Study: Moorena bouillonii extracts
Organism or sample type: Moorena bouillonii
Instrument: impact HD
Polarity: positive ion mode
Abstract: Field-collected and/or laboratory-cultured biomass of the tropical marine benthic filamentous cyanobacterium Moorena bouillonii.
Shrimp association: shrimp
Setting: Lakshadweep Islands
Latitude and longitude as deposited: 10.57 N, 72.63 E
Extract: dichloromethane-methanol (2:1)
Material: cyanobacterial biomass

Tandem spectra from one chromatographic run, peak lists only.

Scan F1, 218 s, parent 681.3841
224.1485 : 2
279.1385 : 3
374.2585 : 4
384.2480 : 2
425.2076 : 32
426.2129 : 8
507.2979 : 8
508.2899 : 4
593.1472 : 5
681.3836 : 100

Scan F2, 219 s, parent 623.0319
224.1480 : 70
393.9639 : 23
413.9708 : 16
415.9663 : 14
455.9833 : 21
475.9900 : 22
477.9853 : 36
540.0040 : 99
558.0147 : 33
623.0320 : 100

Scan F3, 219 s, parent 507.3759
113.0322 : 100
114.0357 : 6
264.2187 : 22
282.2301 : 39
283.2331 : 11
344.2502 : 14
362.2611 : 12
377.3087 : 10
395.3195 : 46
396.3233 : 15

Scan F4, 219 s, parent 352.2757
83.0536 : 30
97.0715 : 17
98.0305 : 85
107.0568 : 18
111.0889 : 24
116.0436 : 100
123.0909 : 19
140.0820 : 39
158.0949 : 27
352.2744 : 72

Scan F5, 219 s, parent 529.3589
304.2137 : 3
416.2714 : 100
417.2747 : 24
418.2763 : 3
529.3588 : 50

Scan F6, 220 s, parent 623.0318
224.1478 : 37
393.9637 : 21
413.9703 : 11
415.9654 : 12
455.9822 : 17
475.9896 : 21
477.9849 : 36
540.0037 : 91
558.0152 : 29
623.0316 : 100

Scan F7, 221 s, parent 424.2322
120.0752 : 24
356.2265 : 92
357.2299 : 28
358.2226 : 30
370.2423 : 25
392.2038 : 100
393.2076 : 22
394.2010 : 59
406.2225 : 27
408.2162 : 20

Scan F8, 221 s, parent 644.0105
224.1471 : 36
262.1271 : 95
294.1557 : 22
376.2034 : 100
380.1969 : 22
408.2293 : 87
503.3073 : 43
535.3326 : 47
616.3899 : 35
644.0099 : 13

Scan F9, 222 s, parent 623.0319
224.1471 : 11
393.9641 : 21
413.9706 : 13
415.9664 : 11
455.9825 : 17
475.9894 : 22
477.9853 : 35
540.0040 : 88
558.0158 : 28
623.0316 : 100

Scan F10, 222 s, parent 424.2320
114.1004 : 48
120.0744 : 34
356.2255 : 100
357.2311 : 25
358.2223 : 28
370.2428 : 46
392.2063 : 99
394.2007 : 69
406.2193 : 40
408.2183 : 19

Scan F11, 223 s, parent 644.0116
224.1489 : 24
253.0909 : 15
262.1278 : 100
376.2014 : 95
377.2077 : 18
380.2010 : 16
408.2291 : 97
503.3047 : 45
535.3278 : 23
616.3919 : 30

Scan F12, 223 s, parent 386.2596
105.0410 : 13
144.0599 : 5
184.0922 : 6
386.2577 : 100

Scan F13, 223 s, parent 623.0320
331.9446 : 11
393.9637 : 22
413.9709 : 13
415.9662 : 13
455.9826 : 19
475.9898 : 21
477.9857 : 38
540.0038 : 94
558.0153 : 30
623.0320 : 100

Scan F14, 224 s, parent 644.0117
224.1477 : 28
253.0885 : 16
262.1285 : 89
376.2033 : 100
380.1923 : 19
408.2299 : 91
503.3062 : 35
535.3315 : 26
616.3936 : 33
644.0153 : 15

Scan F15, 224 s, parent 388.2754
105.0422 : 4
107.0577 : 3
148.9993 : 13
386.2603 : 26
388.2749 : 100

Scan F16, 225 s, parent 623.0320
331.9439 : 10
393.9633 : 19
413.9711 : 12
415.9668 : 11
455.9828 : 18
475.9898 : 18
477.9849 : 33
540.0039 : 85
558.0148 : 30
623.0317 : 100

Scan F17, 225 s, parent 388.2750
148.9995 : 10
386.2607 : 25
388.2750 : 100

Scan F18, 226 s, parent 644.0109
224.1462 : 41
253.0872 : 20
262.1269 : 82
294.1548 : 20
376.2014 : 100
408.2289 : 90
503.3069 : 42
535.3326 : 42
616.3945 : 29
644.0059 : 18

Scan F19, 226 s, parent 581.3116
421.2324 : 4
422.2383 : 2
476.2498 : 1
493.2565 : 2
494.2646 : 4
495.2684 : 2
507.2716 : 1
553.2820 : 5
554.2825 : 3
581.3109 : 100

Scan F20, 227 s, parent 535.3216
147.0543 : 1
279.1436 : 24
280.1469 : 6
311.2849 : 2
312.2899 : 1
380.2095 : 1
498.2625 : 1
532.3862 : 1
533.3974 : 1
535.3215 : 100

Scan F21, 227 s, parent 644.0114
224.1446 : 19
262.1266 : 98
294.1519 : 19
376.2004 : 100
380.2028 : 14
408.2272 : 87
474.2926 : 13
503.3100 : 38
535.3373 : 30
616.3929 : 49

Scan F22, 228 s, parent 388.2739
104.9732 : 14
105.0389 : 8
149.0002 : 12
207.0133 : 6
338.1607 : 5
386.2598 : 33
388.2737 : 100

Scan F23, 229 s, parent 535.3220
243.1582 : 1
279.1429 : 33
280.1469 : 6
281.1524 : 2
311.2856 : 2
402.2906 : 2
438.2730 : 1
491.3285 : 1
532.3903 : 2
535.3215 : 100

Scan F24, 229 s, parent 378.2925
125.0693 : 7
135.0552 : 10
138.1029 : 28
148.0889 : 7
166.1008 : 86
167.1046 : 8
177.1438 : 7
184.1127 : 100
185.1160 : 12
378.2915 : 17

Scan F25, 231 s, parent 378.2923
107.0571 : 9
121.0741 : 8
135.0552 : 10
138.1026 : 23
166.1011 : 90
167.1043 : 11
177.1437 : 8
184.1133 : 100
185.1161 : 12
378.2923 : 20

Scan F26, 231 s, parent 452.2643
120.0748 : 23
348.2813 : 39
349.2861 : 11
362.2974 : 12
384.2585 : 100
385.2627 : 27
386.2570 : 27
398.2745 : 33
399.2764 : 11
420.2359 : 17

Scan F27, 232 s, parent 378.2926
107.0566 : 7
121.0744 : 10
135.0554 : 11
138.1026 : 27
166.1006 : 87
167.1041 : 9
177.1422 : 7
184.1132 : 100
185.1167 : 10
378.2930 : 17

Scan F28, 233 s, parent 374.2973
93.0396 : 4
103.0251 : 5
121.0381 : 100
122.0413 : 7
135.0547 : 3
138.0670 : 9
138.1033 : 5
166.1011 : 21
184.1129 : 25
374.2974 : 10

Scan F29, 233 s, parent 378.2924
107.0568 : 8
121.0740 : 10
135.0557 : 10
138.1029 : 22
166.1008 : 96
167.1047 : 8
177.1430 : 6
184.1130 : 100
185.1158 : 9
378.2924 : 17

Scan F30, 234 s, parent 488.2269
334.2642 : 11
335.2676 : 2
370.2425 : 100
371.2458 : 24
372.2405 : 29
373.2433 : 5
406.2205 : 2
452.2485 : 14
453.2515 : 4
454.2457 : 4
